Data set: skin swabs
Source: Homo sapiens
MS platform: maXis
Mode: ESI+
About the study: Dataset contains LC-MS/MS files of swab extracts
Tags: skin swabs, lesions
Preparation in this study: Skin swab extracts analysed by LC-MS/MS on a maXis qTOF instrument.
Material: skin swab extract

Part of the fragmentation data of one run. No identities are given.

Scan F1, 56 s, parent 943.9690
#Product m/z	int
928.840	512
908.875	500
812.656	524
805.412	464
801.810	131
801.545	452
705.819	416
642.042	405
550.826	416
404.891	642
362.868	1000
318.952	381

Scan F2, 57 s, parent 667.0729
#Product m/z	int
634.750	84
623.025	287
622.176	126
622.026	1000
554.234	78
540.017	75
495.162	101
450.055	109
398.796	96
340.797	96
298.075	89
262.940	70
250.918	128
226.973	116

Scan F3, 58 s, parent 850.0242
#Product m/z	int
808.993	505
808.000	1000
781.774	258
678.988	329
675.987	403
641.791	336
615.736	230
611.773	233
563.979	332
474.948	254
451.957	205
359.953	251
337.939	208
228.119	247

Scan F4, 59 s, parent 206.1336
#Product m/z	int
188.123	960
170.115	1000
147.079	348
145.934	503
127.097	333
103.058	368
99.042	383
95.046	408

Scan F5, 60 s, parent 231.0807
#Product m/z	int
231.083	1000
212.024	168
190.962	176
189.131	248
170.911	139
149.941	114
96.925	210

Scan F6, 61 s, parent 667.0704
#Product m/z	int
629.050	99
624.035	163
623.029	246
622.025	1000
540.006	334
480.824	127
479.949	104
413.980	120
408.912	97
369.965	145
270.936	134
230.927	136
203.968	129
157.063	124

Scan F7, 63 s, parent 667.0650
#Product m/z	int
624.026	71
623.030	211
622.030	1000
616.754	72
614.729	96
567.902	113
540.010	82
536.753	122
511.924	91
440.800	82
381.986	125
341.058	62
258.981	128
227.901	78

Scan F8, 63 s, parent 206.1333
#Product m/z	int
190.071	148
189.143	130
189.072	130
188.217	58
188.128	128
188.070	1000
186.960	127
170.113	63
146.087	188
146.059	241
144.088	158
103.075	148
102.052	195
76.073	160

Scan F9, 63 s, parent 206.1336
#Product m/z	int
204.124	79
190.081	161
189.072	431
188.138	71
188.070	1000
186.960	50
159.090	113
158.105	67
146.057	190
132.075	113
130.065	68
117.065	84
102.051	170

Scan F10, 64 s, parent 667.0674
#Product m/z	int
623.028	169
622.101	101
622.029	1000
558.023	66
540.014	109
499.472	46
496.862	78
333.985	136
270.976	198
269.994	83
265.944	48
249.073	124

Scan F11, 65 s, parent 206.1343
#Product m/z	int
206.138	1000
189.074	188
188.126	78
188.105	49
188.070	831
186.956	27
181.946	30
170.122	97
161.078	31
160.094	41
159.068	29
146.064	26
132.077	29
102.055	62

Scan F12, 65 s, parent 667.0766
#Product m/z	int
623.023	127
622.026	1000
619.773	59
602.026	75
539.982	87
511.019	120
495.090	91
455.986	75
438.919	67
429.061	60
366.026	67
329.953	66
311.943	64
196.083	54

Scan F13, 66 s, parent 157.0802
#Product m/z	int
157.083	1000
152.931	118
129.063	73
80.943	85

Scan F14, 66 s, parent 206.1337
#Product m/z	int
189.077	226
188.130	149
188.070	1000
171.065	64
170.114	77
170.062	37
168.015	39
147.115	34
146.060	186
132.081	47
118.066	111
76.079	80

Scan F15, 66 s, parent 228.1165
#Product m/z	int
228.119	1000
183.116	175
164.914	210
147.083	246

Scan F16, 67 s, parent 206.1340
#Product m/z	int
206.137	1000
190.094	40
189.133	45
189.072	190
188.070	952
171.108	51
160.134	40
160.089	43
159.091	39
146.060	56
144.046	46
142.064	50
113.059	73
76.087	46

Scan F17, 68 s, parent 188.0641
#Product m/z	int
164.012	548
153.092	692
146.055	933
145.929	634
141.071	212
128.950	1000

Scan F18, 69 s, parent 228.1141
#Product m/z	int
222.966	839
216.976	527
211.090	947
209.120	656
186.959	570
184.934	344
184.068	753
183.112	947
164.916	333
145.956	968
145.928	1000
118.096	968
111.113	323
97.968	935

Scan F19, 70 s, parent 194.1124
#Product m/z	int
194.116	1000
136.665	109
135.749	47
117.088	158

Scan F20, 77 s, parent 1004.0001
#Product m/z	int
946.064	48
944.982	187
944.098	124
943.992	1000
871.657	95
817.055	168
778.856	184
722.105	159
709.914	162
698.651	121
598.322	60
594.522	159
526.143	124
228.095	143

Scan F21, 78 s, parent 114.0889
#Product m/z	int
114.119	104
114.091	1000
113.964	137

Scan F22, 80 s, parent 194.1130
#Product m/z	int
177.009	718
169.974	949
156.804	154
136.073	1000
126.003	423

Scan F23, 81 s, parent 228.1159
#Product m/z	int
211.111	382
210.052	673
209.153	509
192.177	518
186.954	673
185.145	527
183.113	1000
173.157	518
153.947	336
149.089	155

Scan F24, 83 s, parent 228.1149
#Product m/z	int
211.069	504
184.971	496
181.949	805
116.068	1000
105.933	557
97.973	841

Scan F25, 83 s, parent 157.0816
#Product m/z	int
157.081	1000
135.529	359

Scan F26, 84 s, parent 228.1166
#Product m/z	int
228.121	1000
186.953	73
183.113	182
118.085	198

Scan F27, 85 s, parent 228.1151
#Product m/z	int
211.177	1000
210.067	258
209.163	484
191.180	438
189.043	766
187.952	164
183.117	570
118.969	656

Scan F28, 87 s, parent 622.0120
#Product m/z	int
558.022	516
540.011	1000
477.994	271
475.986	261
413.977	232
393.965	487
351.961	377
333.955	229
292.958	300
287.954	261
267.942	539
227.935	384
225.945	277
191.958	252

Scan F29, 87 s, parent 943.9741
#Product m/z	int
636.953	209
522.960	866
441.498	761
241.144	1000

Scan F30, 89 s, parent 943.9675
#Product m/z	int
854.914	894
808.893	1000
806.329	511
760.781	543
728.552	351
697.651	362
668.593	713
617.793	234
354.962	745
227.045	213

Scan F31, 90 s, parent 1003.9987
#Product m/z	int
945.001	421
944.218	75
944.076	196
944.009	1000
927.970	68
907.550	91
856.822	116
852.798	148
850.484	59
845.371	68
764.881	105
720.507	71
564.630	107
531.062	109

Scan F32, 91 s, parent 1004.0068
#Product m/z	int
968.088	121
946.851	39
946.583	54
945.972	222
944.987	325
944.011	1000
907.395	130
836.977	153
546.694	135
315.907	185
296.915	89
276.853	155
80.943	163

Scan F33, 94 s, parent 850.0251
#Product m/z	int
846.946	160
809.038	136
809.005	193
807.999	1000
797.609	138
772.985	149
725.545	118
675.967	221
667.656	250
655.992	129
476.745	107
451.955	112
442.691	123
299.913	191

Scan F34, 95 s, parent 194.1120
#Product m/z	int
187.965	1000
129.027	692

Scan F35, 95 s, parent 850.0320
#Product m/z	int
807.996	1000
788.650	179
719.688	195
708.936	112
677.063	123
675.991	179
656.987	323
645.763	134
451.953	233
363.004	155
319.982	198
239.131	131
228.115	201
196.093	219

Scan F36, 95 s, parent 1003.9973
#Product m/z	int
944.983	155
943.991	1000
892.697	81
804.597	111
786.945	56
785.705	103
740.848	109
289.183	141
228.128	218

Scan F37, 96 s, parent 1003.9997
#Product m/z	int
968.107	160
946.016	91
945.005	373
944.068	135
943.995	1000
898.604	144
732.744	218
709.853	127
622.842	177
551.531	155
524.710	229
492.756	119
355.922	207
84.035	243

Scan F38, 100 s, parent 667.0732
#Product m/z	int
665.245	51
624.020	107
623.035	183
622.029	1000
526.235	113
411.985	79
396.734	75
393.969	92
331.954	83
311.943	77

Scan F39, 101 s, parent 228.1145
#Product m/z	int
186.954	932
185.125	910
169.117	594
169.047	662
146.938	512
116.070	1000

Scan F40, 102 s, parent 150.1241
#Product m/z	int
150.127	1000
133.006	249
131.934	192
119.086	327
107.926	82
91.057	327
89.041	35

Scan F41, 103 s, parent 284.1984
#Product m/z	int
239.145	1000
164.920	178

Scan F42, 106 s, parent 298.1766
#Product m/z	int
274.973	177
274.854	52
261.106	281
258.251	358
257.252	583
253.134	1000
247.199	192
237.128	159
207.124	177
206.197	321
133.085	302

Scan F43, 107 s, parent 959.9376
#Product m/z	int
957.996	570
957.903	651
945.812	581
755.573	581
717.692	268
652.113	349
620.426	128
398.798	558
300.835	1000
228.120	884

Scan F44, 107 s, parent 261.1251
#Product m/z	int
253.621	284
133.017	1000

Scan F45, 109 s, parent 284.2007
#Product m/z	int
254.154	104
240.150	143
239.215	78
239.147	1000
228.132	119
223.097	118
223.057	55
216.990	61
215.202	124
178.112	96
177.114	76
167.153	67
133.085	138
85.098	68

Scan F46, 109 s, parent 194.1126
#Product m/z	int
174.957	544
155.016	513
148.118	523
135.044	1000
133.927	420

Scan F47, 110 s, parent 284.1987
#Product m/z	int
267.952	84
267.094	96
241.965	57
240.154	262
239.152	1000
224.216	71
222.140	31
221.106	83
204.972	73
193.065	66
177.112	65

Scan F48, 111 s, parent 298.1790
#Product m/z	int
283.169	111
281.186	100
257.247	71
254.128	93
253.212	96
253.195	107
253.158	108
253.129	1000
251.164	97
235.119	193
219.213	44
191.094	82
103.035	86
89.062	101

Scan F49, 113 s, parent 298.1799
#Product m/z	int
296.015	83
283.294	73
283.174	531
258.029	117
257.253	254
254.130	119
253.128	1000
240.222	82
235.122	69
213.121	96
197.060	85
177.113	95
134.092	117
125.033	143

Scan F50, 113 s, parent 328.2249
#Product m/z	int
306.078	93
283.177	1000
267.272	115
263.058	115
247.118	340

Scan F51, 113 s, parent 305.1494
#Product m/z	int
226.139	1000
205.201	846
205.141	462
203.801	744

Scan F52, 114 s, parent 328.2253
#Product m/z	int
328.226	192
310.016	130
292.176	177
286.262	122
284.194	145
283.173	1000
280.940	116
254.890	109
238.161	53
165.083	68
144.030	56

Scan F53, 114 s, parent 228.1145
#Product m/z	int
209.189	474
186.962	741
181.962	1000
180.973	233
89.059	612

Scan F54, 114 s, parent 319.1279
#Product m/z	int
303.149	1000
302.218	322
283.082	346
264.154	539
261.128	312
229.977	332

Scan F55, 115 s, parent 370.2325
#Product m/z	int
351.094	694
346.924	541
335.256	129
308.205	471
296.229	600
225.111	1000
221.205	341
220.152	870
153.090	930
137.029	377

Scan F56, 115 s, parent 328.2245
#Product m/z	int
310.184	68
286.284	54
285.284	45
284.168	31
283.174	1000
282.188	56
270.102	58
268.175	47
257.144	41
248.119	47
247.125	124
239.140	47
221.073	56
164.928	43

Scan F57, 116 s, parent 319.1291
#Product m/z	int
303.148	1000
280.034	532
270.031	390
262.130	396
261.880	526
257.145	422
236.827	461
207.909	935
171.123	162

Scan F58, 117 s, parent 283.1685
#Product m/z	int
266.155	459
256.869	432
239.145	640
217.088	486
195.124	1000
178.188	126
177.108	568
169.191	514
135.098	550
133.082	739
97.062	667

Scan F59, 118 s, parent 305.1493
#Product m/z	int
215.118	504
177.164	602
115.079	1000
111.054	628

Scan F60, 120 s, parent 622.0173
#Product m/z	int
574.246	431
478.008	431
414.985	308
413.978	368
411.980	395
351.960	561
331.956	1000
329.950	340
289.943	724
286.937	403
285.949	348
269.934	340
245.931	316
226.913	340

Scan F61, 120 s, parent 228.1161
#Product m/z	int
184.097	667
145.911	947
96.961	1000

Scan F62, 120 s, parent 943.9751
#Product m/z	int
943.982	1000
857.101	162
810.453	136
740.907	120
719.939	117
714.337	198
704.732	198
663.524	88
656.666	71
637.948	214
582.273	247
558.162	201
533.865	279
479.861	227

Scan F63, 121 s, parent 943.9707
#Product m/z	int
826.992	470
756.158	520
607.142	710
596.792	1000
586.930	520
569.146	740
558.019	640
540.010	400
515.870	370
417.481	260
315.677	160
140.064	730

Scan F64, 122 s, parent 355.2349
#Product m/z	int
338.210	146
333.222	213
311.187	208
310.186	1000
293.176	237
282.190	205
264.180	191
248.155	146
228.120	191
224.056	181
197.229	156
170.086	345
160.095	199
129.056	199

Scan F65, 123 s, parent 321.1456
#Product m/z	int
319.138	879
304.145	485
303.140	1000
263.129	338

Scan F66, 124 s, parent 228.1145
#Product m/z	int
228.118	1000
137.962	103

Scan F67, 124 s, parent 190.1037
#Product m/z	int
172.038	307
167.977	414
154.989	271
145.103	307
144.103	1000
121.964	377

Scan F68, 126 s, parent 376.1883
#Product m/z	int
360.361	493
358.080	629
356.309	493
295.027	303
285.117	455
266.091	523
198.109	697
171.098	621
107.965	614
101.003	1000

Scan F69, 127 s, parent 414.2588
#Product m/z	int
390.886	509
360.834	1000
350.183	905
272.153	414
264.187	95
250.878	500
171.097	724

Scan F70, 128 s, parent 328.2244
#Product m/z	int
326.254	35
310.184	41
285.185	33
284.168	76
283.175	1000
229.996	32
177.109	40
133.084	64

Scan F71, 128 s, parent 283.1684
#Product m/z	int
267.146	102
265.094	48
247.288	126
246.228	111
221.145	59
202.045	78
195.124	84
177.114	313
151.098	106
145.108	133
133.086	1000
97.100	48
89.059	238
80.948	103

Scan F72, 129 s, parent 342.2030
#Product m/z	int
306.193	131
299.158	154
298.194	135
298.169	189
297.154	1000
294.154	133
283.174	152
252.138	106
251.169	135
226.104	166
188.038	187
186.108	119
177.103	185
117.095	177

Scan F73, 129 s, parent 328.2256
#Product m/z	int
284.181	99
283.173	1000
195.119	44
177.109	63
133.084	45

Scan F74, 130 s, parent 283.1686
#Product m/z	int
239.159	192
237.135	179
177.112	613
137.136	146
136.070	91
134.084	286
133.086	1000
107.071	213
89.058	719

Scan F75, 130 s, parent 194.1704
#Product m/z	int
194.168	769
190.984	1000
153.949	453
135.040	761
107.044	103

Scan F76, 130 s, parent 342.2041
#Product m/z	int
324.205	156
298.168	108
297.153	1000
283.267	41
279.140	190
269.162	57
260.080	61
236.929	42
236.116	93
177.112	81
175.099	171
175.073	68

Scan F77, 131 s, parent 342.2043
#Product m/z	int
326.193	82
326.159	58
324.199	102
298.160	93
297.191	81
297.154	1000
282.995	42
280.991	85
279.139	90
251.145	97
177.110	64
165.106	45
103.030	65
89.060	76

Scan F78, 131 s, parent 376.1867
#Product m/z	int
361.244	807
315.921	466
307.132	216
300.908	500
261.119	455
229.119	830
229.081	477
228.117	1000

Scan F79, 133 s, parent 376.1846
#Product m/z	int
374.143	916
228.127	1000
214.785	494
212.120	699
139.007	867

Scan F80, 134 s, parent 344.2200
#Product m/z	int
328.206	146
327.203	1000
177.111	73
133.085	153
89.062	50

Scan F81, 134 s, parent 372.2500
#Product m/z	int
370.748	65
355.217	84
354.206	377
328.208	145
327.206	1000
326.218	151
313.203	75
311.303	56
310.149	59
280.068	63
177.112	117
133.082	87
116.066	53
89.057	54

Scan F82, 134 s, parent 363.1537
#Product m/z	int
347.163	627
332.171	391
305.157	1000
305.132	618
304.216	264

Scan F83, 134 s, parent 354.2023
#Product m/z	int
311.206	85
308.173	93
292.174	102
270.022	78
264.182	106
264.142	102
248.152	401
228.122	82
220.166	151
220.148	160
205.126	106
204.121	1000
160.099	89
121.025	70

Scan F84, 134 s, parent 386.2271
#Product m/z	int
370.225	231
368.228	200
350.217	361
343.184	182
342.132	109
341.181	1000
341.150	327
305.857	94
295.180	138
289.043	187
254.867	169
253.105	171
212.114	143
147.060	174

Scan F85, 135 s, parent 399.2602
#Product m/z	int
389.777	143
389.470	112
355.280	96
354.214	1000
337.214	83
336.198	231
329.922	88
327.227	153
310.912	96
248.145	89
228.119	84
205.131	110
204.124	275
190.104	92

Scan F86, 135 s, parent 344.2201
#Product m/z	int
328.205	124
327.201	1000
177.114	68
133.086	115
89.060	45

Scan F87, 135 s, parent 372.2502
#Product m/z	int
354.214	295
336.199	84
328.206	169
327.201	1000
243.223	54
241.155	62
239.154	52
221.156	63
195.119	54
177.115	58
160.101	75
133.084	139
129.103	66
89.060	76

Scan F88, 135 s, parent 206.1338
#Product m/z	int
188.129	1000
175.120	396
170.118	64
145.921	268
141.962	316
131.068	180
114.051	252
76.075	376

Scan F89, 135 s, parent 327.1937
#Product m/z	int
287.272	418
285.279	508
283.178	492
280.184	399
267.270	530
239.149	332
228.116	261
221.146	295
195.120	302
177.113	903
133.113	287
133.085	1000
89.059	978
87.046	369

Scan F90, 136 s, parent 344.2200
#Product m/z	int
328.204	108
327.201	1000
177.109	39
133.085	108
89.059	40

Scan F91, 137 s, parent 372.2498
#Product m/z	int
357.225	52
355.155	44
354.207	140
332.025	42
328.191	73
327.201	1000
309.155	39
226.104	40
206.142	50
177.121	38
175.101	82
133.084	104
97.063	59
89.058	87
